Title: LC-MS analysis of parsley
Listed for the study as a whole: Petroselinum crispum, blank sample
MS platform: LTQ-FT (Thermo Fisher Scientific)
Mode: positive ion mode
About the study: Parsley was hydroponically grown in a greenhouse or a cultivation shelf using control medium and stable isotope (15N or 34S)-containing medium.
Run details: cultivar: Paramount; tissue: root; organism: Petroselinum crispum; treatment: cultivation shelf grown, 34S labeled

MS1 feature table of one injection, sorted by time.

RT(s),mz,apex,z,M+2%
581,633.917,3.1e4,-,-
581,448.259,3.0e4,-,-
583,460.755,6.3e4,-,-
583,368.605,5.4e4,-,-
583,614.352,4.7e4,-,-
583,491.942,4.2e4,3,-
583,517.220,4.1e4,-,-
583,396.960,3.2e4,-,-
584,394.916,5.9e4,-,-
584,425.293,5.1e4,-,-
584,711.902,4.7e4,-,-
584,283.026,3.0e4,-,-
584,680.911,2.7e4,-,-
585,502.638,1.1e5,-,-
585,243.997,7.2e4,-,-
585,378.996,4.8e4,-,-
585,625.918,3.3e4,-,-
585,459.464,3.0e4,-,-
585,691.568,2.9e4,-,-
587,394.921,7.9e4,-,-
587,197.041,7.4e4,-,-
587,368.594,6.1e4,-,-
587,309.974,5.6e4,-,-
587,584.891,5.4e4,-,-
587,566.430,3.2e4,-,-
587,796.889,3.1e4,-,-
587,496.908,2.7e4,-,-
587,194.059,2.7e4,-,-
588,566.930,9.0e4,-,-
588,426.953,8.7e4,-,-
588,1105.765,8.1e4,-,-
588,425.308,7.7e4,-,-
588,709.904,6.0e4,-,-
588,481.943,5.4e4,-,-
588,368.601,5.4e4,-,-
588,401.939,5.0e4,-,-
588,631.434,4.7e4,-,-
588,652.914,4.3e4,2,-
588,666.911,4.1e4,-,-
588,511.937,3.9e4,-,-
588,605.590,3.7e4,-,-
588,450.224,3.6e4,-,-
588,611.603,3.2e4,-,-
588,639.917,2.9e4,-,-
590,1382.188,1.1e5,-,-
590,394.928,8.3e4,-,-
590,460.750,6.1e4,-,-
590,491.609,4.9e4,-,-
590,568.927,4.3e4,-,-
590,492.976,3.5e4,-,-
590,541.929,3.4e4,-,-
591,427.950,5.0e4,-,-
591,671.910,3.9e4,-,-
591,495.941,3.4e4,-,-
591,634.250,3.3e4,-,-
591,312.078,3.0e4,-,-
591,387.978,3.0e4,-,-
593,538.935,1.1e5,-,-
593,400.938,8.5e4,-,-
593,151.035,7.1e4,-,-
593,218.983,6.2e4,-,-
593,653.913,6.1e4,-,-
593,567.429,5.7e4,-,-
593,667.412,4.4e4,-,-
593,610.422,4.2e4,-,-
593,672.578,4.0e4,-,-
594,502.651,1.1e5,-,-
594,394.942,1.0e5,-,-
594,451.950,8.3e4,-,-
594,567.928,7.7e4,-,-
594,309.974,7.3e4,-,-
594,458.465,4.7e4,-,-
594,397.957,4.3e4,-,-
594,711.569,4.3e4,-,-
594,572.945,4.3e4,-,-
594,496.442,4.3e4,-,-
595,921.496,7.8e4,-,-
595,674.484,7.5e4,-,-
595,378.996,6.3e4,-,-
595,583.895,5.8e4,-,-
595,613.887,4.8e4,-,-
595,452.950,4.8e4,-,-
595,490.609,4.7e4,3,-
595,355.980,4.4e4,-,-
595,632.434,4.1e4,-,-
595,493.927,3.7e4,-,-
595,841.852,3.5e4,-,-
597,1382.199,1.2e5,-,-
597,612.646,1.2e5,-,-
597,539.932,1.1e5,-,-
597,520.465,1.0e5,2,-
597,560.758,9.8e4,-,-
597,1354.000,8.6e4,-,-
597,960.958,6.3e4,-,-
597,540.933,6.2e4,-,-
597,668.411,6.1e4,-,-
597,518.713,5.4e4,-,-
597,521.220,4.7e4,-,-
597,682.907,4.7e4,-,-
597,564.131,4.4e4,-,-
597,558.579,4.3e4,-,-
597,868.843,4.1e4,-,-
597,327.491,3.9e4,-,-
597,633.916,3.8e4,-,-
597,521.094,3.8e4,-,-
597,311.972,3.5e4,-,-
597,667.912,3.3e4,-,-
597,614.376,3.3e4,-,-
598,552.919,1.1e5,-,-
598,192.061,1.0e5,-,-
598,480.491,9.3e4,-,-
598,519.713,7.9e4,-,-
598,751.774,6.4e4,-,-
598,611.951,5.2e4,-,-
598,481.564,4.5e4,-,-
598,559.885,4.5e4,-,-
598,585.891,4.4e4,-,-
598,691.154,4.2e4,-,-
598,169.046,4.1e4,-,-
598,789.890,3.8e4,-,-
598,402.974,3.7e4,-,-
598,672.913,3.3e4,-,-
600,552.928,1.0e5,1,-
600,789.875,9.0e4,-,-
600,610.565,9.0e4,-,-
600,839.161,8.0e4,-,-
600,519.587,7.9e4,-,-
600,482.102,7.8e4,-,-
600,518.838,7.5e4,-,-
600,612.886,6.7e4,-,-
600,634.584,6.4e4,-,-
600,518.962,5.8e4,-,-
600,623.920,5.4e4,2,-
600,524.903,5.3e4,-,-
600,453.947,4.3e4,-,-
600,629.936,4.1e4,-,-
600,515.859,3.9e4,-,-
600,767.892,3.7e4,-,-
600,849.072,3.4e4,-,-
600,739.898,3.4e4,-,-
600,328.986,3.3e4,-,-
601,394.931,1.1e5,-,-
601,197.041,1.1e5,-,-
601,516.972,1.0e5,-,-
601,1105.774,9.6e4,-,-
601,425.310,8.3e4,-,-
601,582.894,7.6e4,-,-
601,711.903,7.3e4,-,-
601,710.904,6.8e4,-,-
601,630.934,5.1e4,2,-
601,481.994,5.0e4,-,-
601,516.477,4.3e4,-,-
601,869.843,4.3e4,-,-
601,458.965,4.1e4,2,-
601,563.247,3.6e4,-,-
603,394.935,1.2e5,-,-
603,368.608,8.9e4,-,-
603,425.315,8.9e4,-,-
603,460.756,8.7e4,-,-
603,395.960,8.3e4,-,-
603,671.962,7.5e4,-,-
603,841.124,6.7e4,-,-
603,709.905,5.8e4,-,-
603,596.924,5.8e4,-,-
603,840.141,5.6e4,-,-
603,563.541,4.3e4,-,-
603,501.015,3.4e4,-,-
604,538.936,1.2e5,-,-
604,197.040,6.2e4,-,-
604,280.993,6.2e4,-,-
604,595.924,5.0e4,-,-
604,562.513,4.8e4,-,-
604,553.431,4.8e4,-,-
604,630.936,4.4e4,-,-
604,559.013,3.9e4,-,-
605,1382.154,1.1e5,-,-
605,394.926,1.0e5,-,-
605,480.492,9.3e4,-,-
605,509.939,7.8e4,1,-
605,566.930,7.4e4,-,-
605,368.596,6.3e4,-,-
605,460.742,6.1e4,-,-
605,681.909,5.7e4,-,-
605,954.875,5.1e4,-,-
605,724.868,5.0e4,-,-
605,845.077,4.9e4,-,-
605,691.082,4.4e4,-,-
605,837.207,4.4e4,-,-
605,654.912,4.3e4,-,-
605,671.912,4.1e4,-,-
605,564.721,4.0e4,-,-
605,481.241,3.4e4,-,-
605,220.981,3.3e4,-,-
607,243.997,1.2e5,-,-
607,502.627,1.2e5,-,-
607,520.716,1.1e5,-,-
607,243.000,1.0e5,-,-
607,520.339,8.9e4,-,-
607,615.794,8.8e4,-,-
607,1343.877,8.4e4,-,-
